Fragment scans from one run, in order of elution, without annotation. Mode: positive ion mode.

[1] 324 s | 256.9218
```text
115.962 = 21
117.962 = 28
193.001 = 20
204.960 = 29
215.890 = 31
231.949 = 16
233.901 = 100
233.945 = 16
235.898 = 20
237.893 = 8
251.913 = 55
253.904 = 16
```

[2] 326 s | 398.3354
```text
143.107 = 33
155.044 = 25
158.963 = 24
174.994 = 40
176.993 = 24
185.016 = 34
204.056 = 23
204.995 = 23
212.910 = 25
213.048 = 27
226.067 = 35
239.002 = 23
316.826 = 24
339.248 = 27
351.138 = 62
356.144 = 69
357.134 = 21
374.146 = 77
375.153 = 24
378.114 = 26
396.031 = 27
398.334 = 100
```

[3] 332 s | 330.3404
```text
159.103 = 25
185.806 = 10
201.867 = 18
237.125 = 20
253.147 = 19
268.218 = 26
268.800 = 5
269.091 = 4
305.124 = 16
330.338 = 100
```

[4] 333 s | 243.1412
```text
159.068 = 89
201.939 = 63
225.147 = 100
```

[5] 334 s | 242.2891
```text
97.063 = 5
128.167 = 7
227.201 = 5
242.285 = 100
```

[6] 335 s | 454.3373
```text
83.054 = 26
101.055 = 15
104.109 = 64
153.067 = 17
155.105 = 19
182.031 = 10
184.072 = 77
184.110 = 19
223.000 = 10
224.983 = 12
228.822 = 10
240.102 = 38
274.992 = 10
282.964 = 11
289.874 = 17
362.708 = 16
388.197 = 15
392.111 = 23
407.760 = 10
451.753 = 9
452.279 = 17
452.315 = 100
```

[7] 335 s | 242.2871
```text
177.170 = 97
226.852 = 49
229.923 = 100
```

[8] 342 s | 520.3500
```text
124.998 = 6
183.826 = 5
184.072 = 100
306.788 = 10
310.955 = 7
374.049 = 7
439.721 = 6
480.732 = 10
490.583 = 9
502.322 = 11
514.824 = 7
518.181 = 6
```

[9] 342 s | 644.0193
```text
104.111 = 84
168.995 = 76
268.823 = 77
337.234 = 13
352.821 = 49
366.162 = 78
405.406 = 64
410.300 = 77
479.731 = 84
479.879 = 90
490.721 = 46
502.303 = 77
506.325 = 39
545.578 = 61
561.870 = 36
562.618 = 100
596.668 = 76
607.807 = 55
```

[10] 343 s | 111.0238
```text
88.025 = 35
99.516 = 71
99.632 = 6
99.746 = 4
99.772 = 5
99.825 = 5
100.014 = 19
100.512 = 46
101.785 = 5
108.519 = 100
```

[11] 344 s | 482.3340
```text
104.112 = 23
106.116 = 9
125.004 = 9
171.135 = 6
184.072 = 44
191.085 = 9
197.805 = 6
208.058 = 8
215.015 = 7
341.271 = 10
394.799 = 8
411.195 = 8
436.706 = 6
438.175 = 7
439.004 = 6
448.212 = 6
464.306 = 6
464.333 = 7
466.296 = 22
467.317 = 16
480.349 = 10
482.328 = 100
```

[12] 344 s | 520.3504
```text
104.106 = 9
155.080 = 14
184.075 = 100
192.891 = 10
215.948 = 8
223.082 = 10
240.099 = 4
262.126 = 8
303.775 = 11
367.057 = 8
402.382 = 10
420.831 = 6
451.008 = 8
466.714 = 8
502.348 = 8
```

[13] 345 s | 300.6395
```text
104.107 = 18
125.004 = 22
137.982 = 26
140.985 = 16
159.034 = 18
167.040 = 17
168.977 = 18
184.073 = 100
199.938 = 21
204.036 = 18
212.025 = 16
213.917 = 15
229.046 = 17
235.096 = 20
238.084 = 32
243.067 = 19
247.094 = 20
256.028 = 23
256.096 = 25
258.119 = 18
272.984 = 17
274.029 = 16
```

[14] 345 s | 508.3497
```text
98.983 = 3
125.006 = 4
155.003 = 4
183.958 = 4
184.075 = 100
185.083 = 7
187.032 = 4
269.219 = 4
284.189 = 3
330.096 = 5
367.092 = 3
389.261 = 7
396.427 = 7
467.733 = 3
489.939 = 2
490.334 = 3
492.217 = 2
```

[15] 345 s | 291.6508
```text
104.105 = 92
105.957 = 48
112.988 = 52
173.028 = 15
180.017 = 27
180.960 = 49
184.067 = 36
185.079 = 72
187.901 = 88
193.051 = 37
198.986 = 96
218.977 = 45
228.968 = 62
231.126 = 17
240.097 = 44
242.105 = 59
244.018 = 41
248.099 = 42
258.039 = 100
283.132 = 41
```

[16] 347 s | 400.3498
```text
85.030 = 63
149.985 = 89
161.139 = 16
185.011 = 98
232.864 = 15
241.945 = 86
243.936 = 47
267.945 = 57
341.279 = 76
353.835 = 31
366.995 = 23
376.095 = 42
378.005 = 100
387.010 = 89
388.017 = 32
```

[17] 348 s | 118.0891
```text
107.018 = 28
118.087 = 100
```

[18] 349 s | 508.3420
```text
124.988 = 12
184.073 = 100
185.089 = 7
311.165 = 8
358.000 = 15
385.709 = 7
400.323 = 12
436.697 = 8
437.275 = 9
442.497 = 9
444.814 = 18
453.811 = 5
473.320 = 5
489.354 = 6
490.339 = 9
492.358 = 7
498.467 = 14
502.711 = 9
506.375 = 6
508.348 = 87
```

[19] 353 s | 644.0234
```text
110.058 = 83
249.068 = 72
276.153 = 87
278.959 = 86
302.013 = 42
315.872 = 100
328.974 = 40
384.176 = 60
481.727 = 66
486.800 = 14
511.853 = 34
520.338 = 27
537.326 = 25
539.693 = 27
558.652 = 45
580.263 = 32
582.287 = 51
582.910 = 49
583.383 = 40
635.670 = 67
641.864 = 31
642.235 = 40
```

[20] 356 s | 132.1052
```text
86.099 = 16
99.514 = 27
100.512 = 32
108.521 = 56
132.103 = 100
```

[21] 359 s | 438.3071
```text
142.024 = 16
155.011 = 36
266.284 = 100
267.294 = 6
284.298 = 71
285.300 = 24
288.079 = 6
299.194 = 18
326.170 = 13
336.858 = 14
341.303 = 12
364.269 = 28
385.199 = 7
393.317 = 9
396.925 = 9
397.270 = 34
411.839 = 12
420.300 = 26
420.766 = 11
421.277 = 18
```

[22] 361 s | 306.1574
```text
104.107 = 45
151.143 = 24
158.971 = 23
176.987 = 28
184.080 = 52
188.037 = 34
216.939 = 23
231.932 = 45
237.001 = 26
240.106 = 100
254.954 = 64
256.013 = 31
258.001 = 61
258.028 = 40
268.079 = 26
273.010 = 27
274.988 = 64
276.037 = 44
278.115 = 27
295.175 = 23
296.142 = 24
296.913 = 27
```

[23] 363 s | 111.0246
```text
80.001 = 100
88.002 = 40
88.020 = 18
97.013 = 89
98.901 = 9
106.032 = 27
```

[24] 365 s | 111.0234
```text
91.509 = 16
98.856 = 7
99.447 = 15
99.515 = 39
99.529 = 19
100.287 = 4
100.509 = 20
108.519 = 100
109.025 = 29
109.521 = 29
```

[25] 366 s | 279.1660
```text
95.086 = 10
117.066 = 10
121.032 = 13
149.024 = 100
167.033 = 16
169.153 = 8
195.928 = 12
207.877 = 10
211.134 = 16
235.145 = 7
268.082 = 3
277.128 = 15
```

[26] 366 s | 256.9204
```text
110.013 = 4
113.060 = 19
115.967 = 37
119.965 = 24
192.984 = 13
203.871 = 18
209.884 = 14
210.880 = 13
215.887 = 29
215.912 = 23
217.883 = 26
219.218 = 16
227.032 = 19
229.229 = 10
231.282 = 3
233.900 = 100
235.898 = 29
251.911 = 44
```

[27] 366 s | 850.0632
```text
138.053 = 15
214.105 = 15
234.982 = 20
258.130 = 15
292.103 = 18
556.965 = 20
660.324 = 15
694.205 = 16
802.476 = 17
806.668 = 40
808.011 = 100
809.200 = 39
813.206 = 28
825.440 = 25
825.898 = 38
828.921 = 25
829.756 = 31
838.416 = 30
838.764 = 30
845.134 = 38
848.342 = 27
850.052 = 65
```

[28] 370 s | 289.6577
```text
81.070 = 20
86.104 = 19
97.105 = 22
104.106 = 41
105.112 = 16
131.001 = 26
133.984 = 18
162.944 = 20
169.157 = 23
184.078 = 61
185.074 = 25
196.925 = 21
199.941 = 24
216.971 = 17
231.936 = 21
237.991 = 17
240.102 = 100
254.952 = 17
258.016 = 17
266.892 = 19
272.047 = 17
281.159 = 27
```

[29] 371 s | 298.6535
```text
91.053 = 25
101.057 = 28
123.127 = 33
184.074 = 28
209.080 = 24
217.030 = 18
223.971 = 25
240.098 = 100
254.957 = 19
257.994 = 31
258.019 = 22
259.023 = 23
259.112 = 21
265.013 = 25
267.049 = 25
269.079 = 23
274.978 = 20
276.027 = 23
279.154 = 29
279.230 = 24
290.150 = 53
297.121 = 25
```

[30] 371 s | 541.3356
```text
83.047 = 11
104.112 = 63
125.002 = 18
149.031 = 12
184.074 = 13
185.084 = 12
244.147 = 19
252.157 = 16
267.107 = 12
286.938 = 12
313.144 = 12
344.189 = 15
380.870 = 15
392.986 = 12
399.188 = 12
461.693 = 13
485.259 = 100
499.726 = 12
507.493 = 16
538.418 = 59
539.430 = 43
541.329 = 52
```

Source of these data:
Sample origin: Homo sapiens
Acquired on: maXis
Preparation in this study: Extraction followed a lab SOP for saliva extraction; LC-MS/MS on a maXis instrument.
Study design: Cultures of human cells and their media were analysed by LC-MS on a maXis instrument.
Material: cell culture
Method: maXis
Project: Human cell cultures
Tags: cell cultures, media
